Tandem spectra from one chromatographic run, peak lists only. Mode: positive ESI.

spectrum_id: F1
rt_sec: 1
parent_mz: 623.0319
| Product m/z | norm. int. |
| --- | --- |
| 623.031 | 100 |
| 540.003 | 77 |
| 477.984 | 31 |
| 558.015 | 30 |
| 475.987 | 20 |
| 393.960 | 18 |
| 455.979 | 12 |
| 415.964 | 11 |
| 413.967 | 10 |
| 541.006 | 10 |
| 331.939 | 9 |
| 351.946 | 6 |
| 395.955 | 5 |
| 289.924 | 5 |
| 457.977 | 5 |
| 291.919 | 4 |
| 353.940 | 4 |
| 373.952 | 4 |
| 559.019 | 4 |
| 269.917 | 4 |
| 478.983 | 4 |

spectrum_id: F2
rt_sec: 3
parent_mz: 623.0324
| Product m/z | norm. int. |
| --- | --- |
| 623.032 | 100 |
| 540.003 | 88 |
| 477.984 | 34 |
| 558.014 | 32 |
| 393.959 | 19 |
| 475.987 | 18 |
| 455.980 | 17 |
| 415.963 | 13 |
| 413.968 | 13 |
| 331.938 | 10 |
| 541.006 | 10 |
| 351.946 | 7 |
| 457.978 | 5 |
| 353.941 | 4 |
| 289.925 | 4 |
| 478.983 | 4 |
| 559.019 | 4 |
| 269.916 | 4 |

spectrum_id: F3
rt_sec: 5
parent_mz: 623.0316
| Product m/z | norm. int. |
| --- | --- |
| 623.032 | 100 |
| 540.003 | 71 |
| 477.983 | 29 |
| 558.015 | 28 |
| 393.960 | 16 |
| 475.987 | 16 |
| 455.981 | 13 |
| 415.963 | 11 |
| 413.967 | 10 |
| 541.006 | 9 |
| 331.939 | 7 |
| 351.945 | 6 |
| 353.942 | 4 |
| 457.977 | 4 |
| 289.924 | 4 |
| 478.982 | 3 |

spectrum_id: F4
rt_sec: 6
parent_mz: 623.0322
| Product m/z | norm. int. |
| --- | --- |
| 623.031 | 100 |
| 540.003 | 85 |
| 477.984 | 36 |
| 558.014 | 30 |
| 475.988 | 19 |
| 393.960 | 17 |
| 455.981 | 15 |
| 415.963 | 11 |
| 413.968 | 11 |
| 331.938 | 10 |
| 541.006 | 9 |
| 351.948 | 7 |
| 457.976 | 5 |
| 289.923 | 5 |
| 353.940 | 5 |
| 559.019 | 4 |
| 287.930 | 4 |

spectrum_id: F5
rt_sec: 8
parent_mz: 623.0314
| Product m/z | norm. int. |
| --- | --- |
| 623.032 | 100 |
| 540.003 | 86 |
| 477.984 | 39 |
| 558.015 | 32 |
| 475.988 | 20 |
| 393.960 | 17 |
| 455.980 | 15 |
| 415.963 | 13 |
| 413.968 | 11 |
| 541.005 | 9 |
| 331.938 | 8 |
| 351.947 | 6 |
| 289.925 | 6 |
| 457.977 | 5 |
| 353.943 | 5 |

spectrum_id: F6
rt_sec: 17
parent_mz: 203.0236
| Product m/z | norm. int. |
| --- | --- |
| 84.974 | 100 |
| 83.990 | 27 |
| 84.026 | 24 |
| 144.062 | 20 |
| 115.961 | 19 |
| 130.008 | 17 |
| 70.007 | 15 |
| 134.937 | 13 |
| 139.962 | 10 |
| 121.948 | 10 |
| 157.977 | 10 |
| 94.960 | 10 |
| 158.969 | 9 |
| 124.967 | 9 |
| 78.965 | 7 |
| 145.967 | 7 |
| 152.953 | 7 |
| 129.035 | 7 |
| 116.028 | 6 |
| 86.007 | 6 |
| 132.024 | 6 |
| 85.031 | 5 |

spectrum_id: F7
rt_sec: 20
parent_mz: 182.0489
| Product m/z | norm. int. |
| --- | --- |
| 91.002 | 100 |
| 119.004 | 58 |
| 136.035 | 58 |
| 123.000 | 41 |
| 94.998 | 39 |
| 107.001 | 16 |
| 134.879 | 16 |
| 152.893 | 9 |
| 123.948 | 8 |
| 118.021 | 7 |
| 147.006 | 7 |
| 92.006 | 7 |
| 103.006 | 6 |
| 104.996 | 5 |
| 137.037 | 4 |
| 109.017 | 4 |
| 116.863 | 4 |
| 120.007 | 4 |
| 124.004 | 3 |
| 150.914 | 3 |
| 165.017 | 3 |
| 167.918 | 3 |

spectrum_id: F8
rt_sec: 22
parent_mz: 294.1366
| Product m/z | norm. int. |
| --- | --- |
| 230.114 | 100 |
| 258.112 | 34 |
| 212.101 | 28 |
| 161.032 | 23 |
| 276.124 | 19 |
| 128.064 | 12 |
| 143.019 | 12 |
| 86.043 | 9 |
| 87.987 | 9 |
| 86.978 | 8 |
| 231.117 | 8 |
| 144.063 | 6 |
| 98.047 | 5 |
| 126.996 | 5 |
| 248.126 | 5 |
| 96.977 | 5 |
| 170.083 | 5 |
| 132.060 | 5 |
| 210.085 | 5 |
| 111.993 | 5 |
| 215.112 | 5 |
| 156.030 | 4 |

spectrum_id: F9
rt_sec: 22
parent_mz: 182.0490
| Product m/z | norm. int. |
| --- | --- |
| 91.003 | 100 |
| 136.034 | 67 |
| 134.877 | 63 |
| 119.004 | 57 |
| 94.999 | 45 |
| 123.000 | 42 |
| 123.949 | 37 |
| 152.893 | 30 |
| 116.865 | 25 |
| 107.002 | 23 |
| 140.973 | 19 |
| 167.918 | 15 |
| 167.949 | 14 |
| 150.914 | 12 |
| 92.006 | 12 |
| 115.933 | 11 |
| 149.904 | 10 |
| 70.008 | 8 |
| 132.959 | 7 |
| 98.926 | 7 |
| 114.941 | 7 |
| 126.937 | 6 |

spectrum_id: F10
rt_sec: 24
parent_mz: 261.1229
| Product m/z | norm. int. |
| --- | --- |
| 200.988 | 100 |
| 86.043 | 86 |
| 182.975 | 78 |
| 185.963 | 65 |
| 98.926 | 58 |
| 156.990 | 38 |
| 167.949 | 36 |
| 83.990 | 30 |
| 84.028 | 29 |
| 116.941 | 28 |
| 138.976 | 21 |
| 130.008 | 20 |
| 136.035 | 18 |
| 148.022 | 16 |
| 158.971 | 9 |
| 129.060 | 8 |
| 134.956 | 8 |
| 202.983 | 8 |
| 176.974 | 7 |
| 119.004 | 7 |
| 102.005 | 6 |
| 165.020 | 6 |

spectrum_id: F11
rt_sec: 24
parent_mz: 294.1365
| Product m/z | norm. int. |
| --- | --- |
| 230.114 | 100 |
| 258.113 | 35 |
| 212.100 | 35 |
| 276.124 | 26 |
| 161.032 | 23 |
| 98.926 | 15 |
| 231.119 | 13 |
| 128.064 | 13 |
| 136.036 | 12 |
| 176.955 | 12 |
| 275.119 | 12 |
| 86.979 | 11 |
| 143.019 | 10 |
| 87.987 | 10 |
| 84.027 | 10 |
| 111.993 | 9 |
| 86.043 | 8 |
| 194.971 | 8 |
| 236.960 | 7 |
| 98.046 | 7 |
| 164.071 | 7 |
| 116.941 | 7 |

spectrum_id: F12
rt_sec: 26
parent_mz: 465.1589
| Product m/z | norm. int. |
| --- | --- |
| 127.044 | 100 |
| 175.056 | 70 |
| 245.054 | 54 |
| 134.003 | 38 |
| 148.022 | 20 |
| 187.079 | 17 |
| 217.055 | 17 |
| 203.054 | 15 |
| 104.005 | 13 |
| 227.042 | 13 |
| 102.006 | 12 |
| 221.103 | 12 |
| 189.056 | 11 |
| 233.069 | 11 |
| 263.064 | 10 |
| 128.046 | 9 |
| 246.058 | 8 |
| 261.071 | 8 |
| 201.095 | 8 |
| 188.043 | 8 |
| 171.041 | 7 |
| 181.028 | 6 |

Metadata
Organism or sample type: Bacteroides thetaiotaomicron
Acquired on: impact HD
Study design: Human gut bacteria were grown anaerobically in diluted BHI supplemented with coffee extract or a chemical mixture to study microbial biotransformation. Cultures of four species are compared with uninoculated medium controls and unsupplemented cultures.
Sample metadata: time: 48 h; setting: anaerobic; treatment: chemical mixture; extract: 50% methanol-water; medium: diluted BHI; strain: VPI-5482
Data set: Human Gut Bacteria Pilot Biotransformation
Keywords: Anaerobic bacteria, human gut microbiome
